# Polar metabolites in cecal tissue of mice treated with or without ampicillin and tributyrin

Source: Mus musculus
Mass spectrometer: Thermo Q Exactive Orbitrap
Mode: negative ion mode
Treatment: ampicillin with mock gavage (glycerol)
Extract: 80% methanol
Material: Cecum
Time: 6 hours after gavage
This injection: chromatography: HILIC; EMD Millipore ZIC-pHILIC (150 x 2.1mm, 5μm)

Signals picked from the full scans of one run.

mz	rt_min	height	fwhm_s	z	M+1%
397.116	11.71	4.8e4	15	-	-
73.001	11.74	1.2e5	15	-	-
142.051	11.74	8.1e4	85	-	-
159.078	11.74	7.2e4	13	-	-
242.052	11.74	6.1e4	15	-	-
133.051	11.74	5.2e4	42	-	-
326.109	11.74	4.9e4	10	-	-
112.041	11.74	4.7e4	85	-	-
110.025	11.74	4.5e4	218	-	-
273.073	11.77	4.2e5	142	-	-
126.031	11.77	2.1e5	73	-	-
98.025	11.77	1.8e5	87	-	-
130.984	11.77	1.4e5	23	1	13
308.116	11.77	1.2e5	12	1	12
188.093	11.77	9.4e4	27	-	-
338.073	11.77	9.1e4	12	-	-
114.020	11.77	7.9e4	40	-	-
189.088	11.77	6.0e4	13	-	-
135.031	11.77	4.9e4	10	-	-
125.900	11.77	4.8e4	10	-	-
116.035	11.81	4.0e5	19	-	-
144.030	11.81	2.0e5	13	-	-
254.015	11.81	1.9e5	17	-	-
159.979	11.81	1.6e5	19	1	14
74.025	11.81	1.5e5	15	-	-
126.020	11.81	1.4e5	13	-	-
226.966	11.81	1.3e5	17	-	-
146.961	11.81	1.3e5	25	-	-
114.989	11.81	1.1e5	21	-	-
186.114	11.81	1.1e5	174	1	10
114.936	11.81	8.8e4	8	-	-
171.078	11.81	7.5e4	94	-	-
236.005	11.81	7.5e4	17	-	-
104.036	11.81	7.1e4	27	-	-
272.959	11.81	5.0e4	13	-	-
265.094	11.81	4.9e4	15	-	-
89.052	11.81	4.5e4	21	-	-
134.047	11.84	4.6e5	1137	-	-
206.046	11.84	2.4e5	17	-	-
114.031	11.84	1.2e5	21	-	-
